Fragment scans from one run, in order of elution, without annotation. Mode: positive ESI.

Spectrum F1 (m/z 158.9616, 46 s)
146.9664 100% / 141.9584 91% / 148.9724 37% / 128.9513 37% / 95.9814 35% / 158.9641 29% / 153.9540 28% / 97.9732 26% / 129.9624 19% / 114.9441 17% / 111.9695 16% / 113.9631 4%

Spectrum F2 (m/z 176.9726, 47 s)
176.9697 100% / 128.9505 50% / 158.9675 25% / 112.9587 18% / 158.0020 15% / 90.9532 15% / 146.9675 14% / 115.9396 13% / 159.0977 10% / 153.9530 4% / 136.1278 3%

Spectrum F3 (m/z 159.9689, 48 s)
159.9705 100% / 141.9619 49% / 153.9579 48% / 146.9560 40% / 128.9523 35% / 97.9476 18% / 88.9306 15% / 113.9655 10% / 148.9575 5%

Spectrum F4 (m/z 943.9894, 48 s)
943.9965 100% / 622.0402 17% / 714.7202 16% / 811.6907 16% / 621.9980 15% / 479.6718 14% / 358.7614 13% / 741.6609 11% / 112.8704 5%

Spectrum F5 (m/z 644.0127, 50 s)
415.8195 100% / 264.8932 82% / 456.2318 78% / 542.6765 73% / 479.2440 60% / 386.9882 51%

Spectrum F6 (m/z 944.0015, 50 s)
943.9898 100% / 676.9142 11% / 745.2433 11% / 462.8879 11% / 861.9848 10% / 773.9698 6% / 815.7435 6% / 928.8291 4%

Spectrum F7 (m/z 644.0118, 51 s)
644.0096 100% / 285.0184 10% / 359.9919 10% / 513.8902 7% / 641.0346 7% / 398.9702 6% / 637.0012 4% / 641.2324 2% / 168.0390 2%

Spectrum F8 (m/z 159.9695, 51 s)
159.9670 100% / 131.9740 47% / 88.0264 27% / 96.9760 23% / 114.0944 22% / 115.9434 22% / 118.9407 20% / 141.9564 20% / 97.9704 18% / 113.9607 15% / 141.9848 14%

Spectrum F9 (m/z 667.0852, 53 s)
622.0394 100% / 623.0175 16% / 621.9547 15% / 475.9814 11% / 613.7094 11% / 259.9593 9% / 302.9824 8% / 353.8134 7% / 366.0007 7% / 311.9534 7% / 480.8605 6% / 373.9475 6% / 287.9537 6% / 455.9973 6% / 627.0826 5% / 540.0075 5% / 624.0292 5% / 521.0056 5%

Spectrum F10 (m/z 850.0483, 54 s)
808.0009 100% / 850.0426 57% / 563.9660 37% / 809.0090 35% / 297.9296 23% / 228.1310 23% / 452.8218 18% / 588.8716 18% / 716.0128 17% / 824.0098 16% / 462.9543 15% / 807.9064 14% / 645.0151 12% / 545.9520 12% / 675.9574 12% / 655.9781 11% / 467.9198 10% / 769.6130 8%

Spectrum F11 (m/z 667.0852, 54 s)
622.0216 100% / 623.0172 14% / 319.0395 12% / 415.9878 10% / 213.9318 10% / 413.9847 9% / 490.1010 9% / 368.8582 8% / 289.9439 8% / 455.9928 8% / 487.9636 8% / 558.0190 8% / 226.9250 8% / 311.9350 8% / 393.9622 7% / 457.9812 6% / 497.0278 6% / 636.0617 6%

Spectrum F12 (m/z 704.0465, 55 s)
644.0043 100% / 645.0216 42% / 239.0914 37% / 269.1644 27% / 84.0814 26% / 335.8361 24% / 424.0374 21% / 430.9785 21% / 496.0430 18% / 637.8286 17% / 506.8177 14% / 580.0938 12% / 645.8496 12%

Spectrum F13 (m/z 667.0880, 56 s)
622.0333 100% / 623.0359 22% / 623.0867 10% / 560.9735 9% / 620.1494 8% / 333.9548 8% / 312.9898 7% / 348.9021 7% / 351.9640 6% / 248.9130 6% / 621.5047 6% / 455.9870 6% / 456.9985 6% / 549.8437 6% / 561.3273 5% / 540.0012 5% / 393.9943 5% / 391.8198 5%

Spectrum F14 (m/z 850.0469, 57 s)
807.9958 100% / 809.0297 40% / 403.9419 20% / 237.9517 17% / 275.8055 16% / 360.9326 15% / 471.9453 14% / 248.9177 14% / 461.8529 13% / 635.0396 13% / 462.0240 13% / 656.8192 13% / 461.0680 12% / 339.9216 12% / 356.7231 12% / 675.9935 12% / 569.8929 11% / 503.9637 11%

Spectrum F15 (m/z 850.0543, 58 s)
808.0039 100% / 319.9279 28% / 432.9951 21% / 358.9285 21% / 513.8409 20% / 544.1045 18% / 644.0354 17% / 403.1394 17% / 452.9353 17% / 543.9534 16% / 299.9269 15% / 227.9317 14% / 810.9797 13% / 809.0351 12% / 675.9695 12% / 825.0074 12% / 429.9352 12% / 210.7977 12%

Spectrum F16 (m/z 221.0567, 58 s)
221.0591 100% / 186.0947 16% / 185.0766 13% / 199.9641 11% / 108.0668 9% / 190.8848 5%

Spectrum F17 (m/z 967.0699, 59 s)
922.0264 100% / 923.0150 42% / 461.0121 31% / 790.0024 20% / 448.8541 19% / 698.0215 17% / 759.3044 16% / 175.0361 16% / 682.8129 15% / 921.9540 14% / 352.9382 14% / 924.0417 14% / 363.9268 12% / 510.7129 12% / 564.8611 12% / 315.9496 12% / 677.9572 11% / 565.9771 10%

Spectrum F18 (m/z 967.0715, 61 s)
922.0086 100% / 349.1670 21% / 411.9306 19% / 703.1513 15% / 714.4783 15% / 589.7561 15% / 432.9385 14% / 585.5675 13% / 816.8657 11% / 489.8839 10% / 792.2897 9% / 263.0273 9% / 888.9781 9% / 923.0105 9% / 526.6657 8% / 790.9874 7% / 541.8058 7% / 678.6494 6%

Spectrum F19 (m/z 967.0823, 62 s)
922.0090 100% / 923.0158 11% / 677.9718 10% / 795.0269 10% / 433.8874 9% / 817.6451 8% / 327.1625 8% / 565.9713 7% / 838.6273 7% / 559.0195 6% / 678.9817 6% / 664.6408 5% / 789.5806 3% / 934.1911 3% / 923.9902 3% / 925.1886 3% / 530.8129 2%

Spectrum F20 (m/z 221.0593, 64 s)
221.0629 100% / 186.0926 31% / 196.9582 11% / 177.8498 8%

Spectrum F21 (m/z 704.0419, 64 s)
644.0043 100% / 84.0845 59% / 84.0487 33% / 623.0230 30% / 573.0739 27% / 636.2272 27% / 602.0206 26% / 551.8862 25% / 457.3542 25% / 645.5953 25% / 644.0769 23% / 602.0430 23% / 581.7010 20% / 643.9377 18% / 475.8743 17% / 628.1542 14% / 645.3309 13% / 630.6576 11%

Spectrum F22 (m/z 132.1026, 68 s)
132.1041 100% / 113.9647 50% / 86.0985 48% / 111.9613 3%

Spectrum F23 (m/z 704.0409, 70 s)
644.0217 100% / 645.0017 20% / 554.8347 14% / 390.9577 10% / 647.0304 10% / 412.0014 8% / 384.8684 8% / 442.9497 7% / 645.0450 7% / 510.8640 3%

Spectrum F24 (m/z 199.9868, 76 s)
158.9601 100% / 90.9517 39% / 176.9716 38% / 159.9657 33% / 177.9805 30% / 139.9637 25% / 135.9453 24% / 128.9467 6% / 195.7746 5%

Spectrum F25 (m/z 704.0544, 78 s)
644.0099 100% / 84.0803 50% / 523.8256 17% / 143.1161 16% / 209.0772 15% / 371.9709 15% / 685.9783 13% / 309.8925 13% / 238.0704 12% / 645.0189 11% / 665.1482 11% / 528.2969 11% / 596.4838 10% / 485.7004 8% / 528.8607 8% / 560.9759 7% / 648.2710 7% / 496.8907 4%

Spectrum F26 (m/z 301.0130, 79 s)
221.0571 100% / 223.0546 60% / 222.0531 47% / 186.0930 40% / 205.0291 23% / 299.2340 23% / 204.0341 23% / 185.0759 23% / 189.0931 21% / 169.0656 18% / 240.9648 17% / 168.0567 15% / 247.1299 11% / 264.2392 3%

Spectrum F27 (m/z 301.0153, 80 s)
221.0590 100% / 301.0129 28% / 185.0830 19% / 186.0877 17% / 222.0609 16% / 223.0632 7% / 159.0702 7% / 204.0336 7% / 285.1798 7% / 267.2610 5% / 255.1586 5% / 220.9745 5%

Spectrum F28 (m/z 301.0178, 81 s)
221.0570 100% / 186.0899 44% / 301.0148 21% / 185.0836 19% / 223.0503 16% / 222.0649 11% / 187.0879 10% / 190.8731 7% / 168.0558 6% / 225.0297 6% / 203.0592 5% / 169.0597 4% / 256.8564 4% / 239.0970 4% / 146.1281 4% / 283.2624 3%

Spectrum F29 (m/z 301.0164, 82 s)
221.0591 100% / 301.0137 33% / 186.0930 31% / 223.0566 14% / 222.0516 13% / 185.0902 12% / 281.1455 6% / 283.2659 6% / 187.0309 5% / 204.0315 5% / 107.0571 5% / 90.9744 5% / 253.8812 5% / 121.1004 5% / 277.9316 5% / 159.0764 4% / 205.0383 4% / 241.0387 4%

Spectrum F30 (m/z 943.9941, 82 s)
943.9883 100% / 451.0022 11% / 792.2673 10% / 323.1383 9% / 852.0192 8% / 734.9017 7% / 926.0230 5% / 644.0936 5% / 687.8367 4% / 728.9736 3% / 629.4676 2%

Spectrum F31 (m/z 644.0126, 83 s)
644.0062 100% / 622.8972 15% / 426.0315 11% / 550.7515 10% / 627.1973 9% / 641.5099 9% / 210.9852 8% / 363.9295 8% / 349.8590 8% / 221.0591 7% / 204.0290 7% / 390.0958 5% / 580.1868 5% / 636.8702 4% / 388.1190 4% / 576.7818 2%

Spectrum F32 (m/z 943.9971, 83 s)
322.9843 100% / 265.1065 75% / 243.0364 73% / 618.7162 72% / 566.9432 70% / 923.0376 69% / 752.0894 61% / 635.9855 56% / 758.6061 54% / 774.0831 52% / 800.0253 42% / 939.6943 38% / 410.3464 26% / 938.3976 16%

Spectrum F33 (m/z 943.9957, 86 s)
943.9922 100% / 477.9933 17% / 540.0198 16% / 615.8810 14% / 344.8011 14% / 571.3990 13% / 899.8360 11% / 847.1004 10% / 295.9290 9% / 504.0644 9% / 644.9481 8% / 877.5435 8% / 809.6957 6% / 847.0153 3% / 427.9457 3%

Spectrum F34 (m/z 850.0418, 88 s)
808.0103 100% / 809.0002 29% / 850.0507 25% / 212.8786 21% / 555.9800 19% / 322.9479 19% / 676.0124 19% / 563.9780 18% / 808.1589 18% / 348.9679 17% / 391.9312 17% / 807.7156 17% / 391.9541 17% / 675.9592 17% / 284.8479 16% / 804.5781 16% / 372.9883 14% / 810.0144 14%

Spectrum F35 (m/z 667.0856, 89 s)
622.0313 100% / 250.9493 13% / 626.8884 12% / 623.0137 12% / 413.9684 11% / 332.9305 11% / 351.9230 11% / 665.0714 11% / 329.9529 11% / 241.9412 10% / 353.9611 10% / 416.9511 8% / 540.0087 8% / 258.9614 7% / 476.0108 7% / 601.7498 7% / 393.9752 6% / 581.7545 6%

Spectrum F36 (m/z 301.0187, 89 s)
221.0606 100% / 301.0169 36% / 219.9791 22% / 190.9998 21% / 247.1764 20% / 293.1644 19% / 166.9057 17% / 222.0679 16% / 265.1377 14% / 222.8020 6%

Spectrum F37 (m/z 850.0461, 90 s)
808.0051 100% / 809.0085 43% / 309.0420 25% / 675.9927 25% / 543.9510 23% / 228.9200 22% / 227.9351 19% / 491.3670 19% / 453.6839 19% / 229.9219 18% / 481.5839 17% / 602.0232 17% / 715.9885 16% / 359.9453 15% / 635.9738 14% / 598.1227 14% / 391.9414 14% / 806.3344 11%

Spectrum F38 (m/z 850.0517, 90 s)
807.9931 100% / 809.0109 40% / 850.0614 37% / 809.9926 28% / 440.9667 23% / 359.9482 20% / 476.9587 20% / 259.9567 19% / 696.0058 19% / 740.9569 18% / 675.9890 16% / 594.7318 16% / 700.8196 15% / 565.0286 14% / 655.9572 13% / 554.2443 12% / 451.9571 12% / 749.2645 11%

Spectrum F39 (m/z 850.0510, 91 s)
808.0118 100% / 850.0485 43% / 436.9504 20% / 656.0005 18% / 559.9646 16% / 676.0002 16% / 809.0193 15% / 392.9435 15% / 236.9513 14% / 726.9332 13% / 819.4202 12% / 366.0068 12% / 510.7723 12% / 716.6871 11% / 587.1337 11% / 676.9647 10% / 412.9377 10% / 635.9974 10%

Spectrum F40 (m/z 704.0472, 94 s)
644.0146 100% / 84.0824 70% / 470.6688 30% / 425.7367 28% / 577.0138 22% / 622.0255 17% / 598.2286 16% / 404.8314 15% / 433.1891 14% / 645.0245 13% / 558.0305 11% / 607.8622 9% / 644.1291 4%

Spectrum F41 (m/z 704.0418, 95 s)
644.0217 100% / 644.9977 34% / 635.4414 26% / 497.9300 19% / 540.8289 18% / 648.4532 17% / 207.0282 14% / 643.9408 14% / 625.8958 13% / 352.7570 12% / 467.9183 12% / 644.1258 11% / 645.8974 8% / 575.8516 6% / 587.0013 6% / 644.8223 6%

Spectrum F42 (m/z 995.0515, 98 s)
921.9971 100% / 923.0102 29% / 789.9781 26% / 922.0744 22% / 924.0356 16% / 337.9438 11% / 248.9087 11% / 326.9690 10% / 959.8038 10% / 513.1530 9% / 892.9962 9% / 677.9818 9% / 712.9445 9% / 596.6959 8% / 645.0018 8% / 903.5979 7% / 794.6478 5% / 862.1632 4%

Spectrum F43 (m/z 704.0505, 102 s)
644.0109 100% / 258.8697 25% / 645.0098 19% / 84.0866 15% / 572.7570 14% / 125.0344 14% / 661.0816 13% / 492.9343 13% / 534.9069 12% / 645.0472 12% / 366.0081 12% / 646.0347 10% / 406.9629 7% / 452.8742 6% / 500.4753 3%

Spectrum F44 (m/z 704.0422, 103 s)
644.0085 100% / 645.0020 18% / 84.0798 16% / 191.0989 14% / 656.8188 14% / 571.1763 13% / 257.8805 13% / 85.0842 13% / 701.8078 10% / 559.9499 9% / 503.9229 8% / 644.8018 7% / 661.9090 5% / 511.1308 4%

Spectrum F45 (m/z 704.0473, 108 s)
644.0106 100% / 84.0856 30% / 645.0444 28% / 622.0106 25% / 299.8979 16% / 571.8936 12% / 495.0463 12% / 237.0191 12%

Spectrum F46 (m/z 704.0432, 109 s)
644.0132 100% / 695.1791 19% / 589.8994 19% / 335.1245 16% / 645.0158 16% / 304.7749 9% / 348.9862 8% / 604.9470 4% / 649.7896 4% / 476.8034 3%

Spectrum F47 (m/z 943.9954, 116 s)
943.9868 100% / 393.9773 16% / 790.0324 12% / 480.9004 12% / 622.0351 12% / 639.8743 11% / 447.2750 10% / 841.7820 10% / 663.7471 10% / 607.9310 9% / 777.0416 8% / 864.7075 7% / 921.9807 6% / 694.7568 4% / 799.7741 3%

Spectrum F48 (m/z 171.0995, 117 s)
171.0975 100% / 148.9764 11% / 109.0258 6% / 129.0261 5%

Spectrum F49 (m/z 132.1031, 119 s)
132.0996 100% / 86.0983 93% / 103.0951 27% / 87.1006 22% / 86.0111 4%

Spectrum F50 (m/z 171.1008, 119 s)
171.1003 100% / 146.0198 21% / 86.0673 20% / 111.0813 17% / 141.9952 12% / 153.0871 12% / 148.9768 9% / 131.9264 3%

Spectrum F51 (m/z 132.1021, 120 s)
132.1030 100% / 86.0965 35%

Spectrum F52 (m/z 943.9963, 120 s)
944.0044 100% / 701.7223 15% / 622.0392 13% / 312.9687 11% / 643.0244 11% / 703.8533 10% / 808.0067 10% / 649.6544 9% / 600.0615 7%

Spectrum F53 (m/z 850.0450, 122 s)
850.0415 100% / 808.0104 83% / 809.0093 35% / 616.2802 25% / 649.7533 24% / 675.9883 23% / 655.9668 22% / 340.9300 21% / 522.2303 20% / 564.8186 19% / 359.9392 19% / 357.0739 19% / 233.0756 18% / 297.1245 18% / 225.1056 17% / 472.9615 17% / 543.9638 17% / 145.9962 16%

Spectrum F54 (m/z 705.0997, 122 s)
644.0096 100% / 84.0812 35% / 243.9304 34% / 305.9829 32% / 417.0139 29% / 225.0897 28% / 531.0042 26% / 520.9222 25% / 423.9288 24% / 622.0277 23% / 677.9685 20% / 644.3025 5%

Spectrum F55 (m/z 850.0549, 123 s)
807.9991 100% / 850.0455 45% / 675.9962 22% / 329.9584 17% / 373.9609 15% / 675.9367 14% / 719.8436 14% / 540.9369 14% / 269.9341 13% / 383.2590 13% / 523.9397 13% / 467.8355 12% / 763.0847 12% / 194.0059 11% / 543.9490 11% / 645.0124 11% / 175.9939 11% / 412.9306 10%

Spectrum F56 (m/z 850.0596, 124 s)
807.9815 100% / 808.9829 28% / 452.9364 26% / 809.0182 26% / 287.0902 24% / 807.8767 23% / 374.9820 20% / 348.9710 20% / 676.0433 20% / 233.0760 19% / 386.3281 19% / 705.4091 19% / 205.0297 18% / 561.9846 18% / 187.8976 18% / 451.9578 18% / 670.9487 18% / 729.7274 18%

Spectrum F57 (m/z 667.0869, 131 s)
622.0320 100% / 431.9880 39% / 623.0411 38% / 592.9081 30% / 647.0339 22% / 623.1210 21% / 428.0069 20% / 568.7123 19% / 378.4673 18% / 437.0046 17% / 329.9542 16% / 191.9562 16% / 327.9580 15% / 331.9430 14% / 610.9359 13% / 285.0656 13% / 557.9956 13% / 373.9425 12%

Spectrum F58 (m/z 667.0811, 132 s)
622.0330 100% / 623.0523 26% / 275.0558 13% / 376.8922 12% / 327.9530 11% / 456.0078 11% / 477.9908 11% / 540.0009 10% / 267.9488 9% / 266.0926 9% / 290.9297 9% / 457.7223 8% / 510.9392 6% / 546.0852 4% / 625.1622 3% / 308.8798 2%

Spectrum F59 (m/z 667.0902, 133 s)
622.0309 100% / 249.9491 13% / 475.9945 13% / 623.0372 12% / 388.0388 11% / 97.9880 9% / 316.9472 8% / 414.9937 8% / 455.9894 8% / 574.9890 8% / 477.9827 7% / 620.8779 7% / 288.0962 7% / 289.9448 7% / 329.9612 7% / 511.8555 6% / 664.0425 3% / 581.5419 3%

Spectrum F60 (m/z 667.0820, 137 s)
622.0304 100% / 248.9233 22% / 623.0268 22% / 354.9466 16% / 203.9855 14% / 383.8040 13% / 291.9310 13% / 554.1886 10% / 629.0530 10% / 391.9877 9% / 623.0886 9% / 551.8746 8% / 351.9625 7% / 304.0775 6% / 543.8362 6% / 525.1824 3%

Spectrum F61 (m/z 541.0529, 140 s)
271.0365 100% / 156.0177 59% / 272.0359 30% / 273.0405 10% / 157.0134 8% / 272.9972 7% / 417.2475 7% / 498.4910 7% / 244.9920 6% / 507.4966 6% / 345.0238 6% / 510.0540 6% / 308.9294 5% / 255.1733 5% / 538.9135 5% / 295.0063 5% / 312.9268 5% / 425.9482 4%

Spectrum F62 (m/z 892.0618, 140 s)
622.0257 100% / 271.0271 58% / 156.0109 23% / 623.0239 22% / 539.9966 15% / 662.8752 10% / 267.9476 10% / 290.9528 10% / 353.1615 10% / 581.5374 10% / 475.9790 10% / 272.0320 9% / 500.8128 9% / 540.0612 8% / 314.9936 8% / 350.9326 8% / 556.6428 7% / 271.0880 7%

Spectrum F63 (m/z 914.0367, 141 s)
293.0174 100% / 294.0167 52% / 314.9915 29% / 295.0142 29% / 755.9234 22% / 620.9636 21% / 274.0402 17% / 824.2023 17% / 828.3043 16% / 364.9535 16% / 748.6916 15% / 391.9537 14% / 579.2059 14% / 507.9327 13% / 615.0621 12% / 644.9268 12% / 387.8668 11% / 311.0334 10%

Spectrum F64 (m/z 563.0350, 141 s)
293.0132 100% / 295.0096 23% / 294.0151 13% / 191.0254 4% / 295.0560 4% / 280.0504 4% / 536.9908 4% / 363.1734 3% / 296.0058 3% / 353.9051 3% / 200.0308 3% / 199.9535 3% / 313.0835 3% / 458.0910 2% / 313.0101 2% / 299.8772 2% / 315.1841 2% / 495.9887 2%

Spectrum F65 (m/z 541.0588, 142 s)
271.0333 100% / 156.0108 20% / 272.0299 14% / 157.0128 5% / 271.1192 4% / 520.0067 4% / 311.9792 3% / 273.0320 3% / 419.7143 3% / 273.0560 2% / 274.0364 2%

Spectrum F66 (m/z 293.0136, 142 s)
215.1375 100% / 101.0558 91% / 283.9766 90% / 126.0521 64% / 220.9067 58%

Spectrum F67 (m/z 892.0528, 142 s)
622.0285 100% / 271.0304 49% / 272.0367 17% / 156.0146 11% / 623.0258 10% / 456.0037 6% / 475.9914 6% / 315.0002 6% / 156.0349 5% / 274.9355 5% / 605.3910 5% / 476.9921 4% / 125.0658 4% / 327.9602 4% / 326.9796 3% / 647.8721 3% / 585.7978 3% / 721.8242 3%

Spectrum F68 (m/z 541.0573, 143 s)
271.0336 100% / 156.0137 22% / 272.0381 14% / 273.0296 7%

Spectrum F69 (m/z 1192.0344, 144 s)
271.0304 100% / 922.0184 18% / 272.0359 11% / 789.9996 10% / 293.0115 10% / 156.0094 9% / 273.0182 7% / 157.0165 7% / 563.0432 5% / 551.3760 5% / 600.9121 4% / 859.3833 4% / 922.9827 4% / 776.7757 4% / 707.9551 4% / 1018.3978 3% / 1019.8107 3% / 886.9667 3%

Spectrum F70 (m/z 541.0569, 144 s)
271.0322 100% / 156.0135 25% / 272.0348 12% / 273.0286 6% / 108.0469 4%

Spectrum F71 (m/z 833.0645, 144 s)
293.0139 100% / 294.0152 15% / 563.0356 11% / 295.0103 6% / 311.0218 4% / 565.0394 2%

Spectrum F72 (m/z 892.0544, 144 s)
622.0286 100% / 271.0328 59% / 623.0230 21% / 558.0168 15% / 539.9957 11% / 272.0335 7% / 108.0461 6% / 549.0022 5% / 157.0133 5% / 273.0270 5% / 624.0342 5% / 265.9472 5% / 345.8905 5% / 714.2681 5% / 313.9649 4% / 666.9144 4% / 287.9365 4% / 413.9856 4%

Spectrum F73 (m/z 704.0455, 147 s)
644.0089 100% / 644.9997 21% / 407.0886 19% / 547.4832 19% / 84.0844 17% / 555.9070 17% / 637.6660 17% / 645.0684 13% / 572.6449 12% / 614.2672 11% / 304.7871 10% / 668.8051 8% / 285.9605 8% / 394.8966 8% / 454.0050 8% / 676.1285 8% / 303.2448 7% / 657.8601 7%

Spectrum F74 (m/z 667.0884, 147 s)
622.0265 100% / 497.9887 22% / 227.9328 17% / 289.9484 16% / 250.8066 16% / 623.0186 15% / 463.9447 14% / 395.2033 13% / 516.8764 12% / 393.9750 11% / 539.2655 9% / 540.0022 9% / 285.9460 8% / 622.2843 8% / 419.9467 5%

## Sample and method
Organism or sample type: Homo sapiens
Acquired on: maXis
Preparation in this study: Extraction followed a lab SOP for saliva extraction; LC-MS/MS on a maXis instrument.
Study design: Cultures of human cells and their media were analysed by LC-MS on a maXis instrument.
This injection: method: maXis; material: cell culture
Dataset: Human cell cultures
MassIVE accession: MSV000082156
